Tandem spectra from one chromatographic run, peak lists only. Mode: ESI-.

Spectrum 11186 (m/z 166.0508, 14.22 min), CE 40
68.9957 26
78.9589 2
79.9573 52
80.9650 3
108.0219 1
121.0294 1
136.0166 1
136.0529 5
139.0491 1
149.0092 1
149.0484 1
150.0091 10
156.9460 2
166.0538 100

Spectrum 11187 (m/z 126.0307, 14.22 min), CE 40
55.0298 25
67.0740 20
126.0307 100

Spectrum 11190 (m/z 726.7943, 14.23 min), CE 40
78.9589 9
156.9459 13
216.9118 1
256.9632 1
276.8891 8
278.8685 24
311.2302 1
338.8589 7
356.8558 39
374.8669 100
550.8317 21

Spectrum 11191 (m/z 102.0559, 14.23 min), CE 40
73.0293 34
81.1020 4
84.0450 7
102.0559 100

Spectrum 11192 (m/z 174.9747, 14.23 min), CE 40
78.9590 40
156.9459 100

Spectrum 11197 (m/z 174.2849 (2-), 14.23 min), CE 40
78.9589 30
156.9458 100

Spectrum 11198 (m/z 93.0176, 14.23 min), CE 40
65.0395 32
73.0115 58
74.9906 100
76.9874 57

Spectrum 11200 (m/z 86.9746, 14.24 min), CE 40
76.9796 2
78.9589 100

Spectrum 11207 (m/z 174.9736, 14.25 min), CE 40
78.9589 43
156.9460 100

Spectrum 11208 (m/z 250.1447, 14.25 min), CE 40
78.9590 16
94.0375 3
178.0509 10
179.0584 4
216.8502 10
218.1204 3
231.8744 19
234.1139 3
244.8570 4
250.1449 100

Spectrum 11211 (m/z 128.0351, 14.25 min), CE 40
90.7989 1
108.7032 1
117.4966 1
128.0351 100

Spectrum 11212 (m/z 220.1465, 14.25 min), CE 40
55.0360 1
55.0443 1
55.0469 2
93.8700 1
148.0532 6
198.8853 1
205.1234 31
220.1473 100

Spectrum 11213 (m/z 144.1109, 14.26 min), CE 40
99.9256 75
100.9257 9
101.0604 8
144.1110 100

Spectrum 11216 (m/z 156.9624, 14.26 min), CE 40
78.9589 100
138.9354 2

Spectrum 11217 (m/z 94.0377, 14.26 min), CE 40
66.0347 7
75.9902 3
76.9699 49
78.9590 21
80.9700 1
94.0377 100

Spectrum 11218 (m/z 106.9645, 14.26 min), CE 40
76.9797 32
78.9589 100

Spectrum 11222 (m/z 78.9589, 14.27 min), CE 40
78.9185 1
78.9589 100

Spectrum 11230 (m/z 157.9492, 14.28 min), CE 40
78.9590 100
79.9632 8
80.9631 6
109.0905 1
126.0980 1
157.9495 76

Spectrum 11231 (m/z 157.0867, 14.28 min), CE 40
78.9589 100
138.9355 1

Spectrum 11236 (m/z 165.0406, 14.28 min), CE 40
74.9907 8
78.9588 1
79.9572 6
91.0219 5
93.0010 3
121.0293 20
137.0238 1
149.0093 100
150.0096 1
150.0318 2
165.0410 20

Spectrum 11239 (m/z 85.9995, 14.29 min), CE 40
78.9590 100
85.9995 56

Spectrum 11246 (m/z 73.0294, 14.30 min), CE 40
71.0136 1
73.0294 100

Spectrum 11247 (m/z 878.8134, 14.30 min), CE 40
78.9588 7
124.0047 2
156.9460 55
168.1918 2
174.9566 100
304.2745 4
309.8331 2
350.8737 3
350.9207 41
471.7942 3
526.8845 4
655.7780 2

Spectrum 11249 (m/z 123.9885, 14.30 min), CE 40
61.9881 38
78.9589 100
94.0299 39

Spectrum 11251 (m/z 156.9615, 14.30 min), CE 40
78.9590 100
138.9352 1

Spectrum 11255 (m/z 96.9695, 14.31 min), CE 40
78.9589 100
96.9695 18

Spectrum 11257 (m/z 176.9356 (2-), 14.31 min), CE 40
76.9796 1
78.9589 45
80.9631 18
149.0966 1
156.9459 19
158.9254 7
158.9501 100
167.9306 2
176.9356 7
194.9006 1
274.9135 1
276.8911 1

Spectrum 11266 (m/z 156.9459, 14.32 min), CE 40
78.9589 100
138.9353 1
156.9459 89

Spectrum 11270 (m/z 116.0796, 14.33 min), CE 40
73.0293 1
88.0770 1
99.9256 100
116.0797 9

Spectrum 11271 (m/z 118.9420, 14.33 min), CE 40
74.0293 6
78.9588 100
97.9659 6
101.9238 72
101.9302 10
102.9238 9

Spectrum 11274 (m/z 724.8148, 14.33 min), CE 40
78.9590 9
156.9459 70
174.9566 100
258.8823 8
276.8921 15
336.8684 31
350.9218 5
354.8802 20
372.8919 82
548.8546 12

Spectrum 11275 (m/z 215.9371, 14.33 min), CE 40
78.9589 22
135.9401 4
197.9268 69
215.9376 100

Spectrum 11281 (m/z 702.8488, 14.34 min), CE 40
78.9586 8
156.9460 63
174.9565 100
304.2858 2
328.8296 1
350.9202 36
501.7292 1
504.1760 1
594.1987 2

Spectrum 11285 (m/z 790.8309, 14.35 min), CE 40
66.0555 9
69.9673 10
86.0893 9
93.0032 10
151.9710 9
156.9460 52
174.9564 100
304.2653 20
350.9195 31
493.2971 11

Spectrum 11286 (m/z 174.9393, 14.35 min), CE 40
78.9589 43
156.9459 100

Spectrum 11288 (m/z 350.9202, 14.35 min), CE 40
78.9589 22
148.0567 1
156.9459 77
174.9565 100
228.9075 2
233.2165 1

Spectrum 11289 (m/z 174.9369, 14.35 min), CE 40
78.9589 41
156.9460 100

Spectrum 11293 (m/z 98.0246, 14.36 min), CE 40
70.0299 5
71.5694 2
98.0246 100

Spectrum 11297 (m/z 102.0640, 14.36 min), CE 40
73.0294 66
81.3881 9
102.0637 100

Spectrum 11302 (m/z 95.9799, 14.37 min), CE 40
77.9695 100
78.9590 68
95.9801 39

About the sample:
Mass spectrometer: Thermo Q Exactive HF-X Orbitrap
Preparation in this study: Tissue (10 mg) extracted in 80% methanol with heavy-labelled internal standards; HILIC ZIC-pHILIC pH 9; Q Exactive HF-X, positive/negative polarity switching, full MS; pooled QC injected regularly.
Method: data-dependent MS/MS, negative mode
Run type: pooled QC
Run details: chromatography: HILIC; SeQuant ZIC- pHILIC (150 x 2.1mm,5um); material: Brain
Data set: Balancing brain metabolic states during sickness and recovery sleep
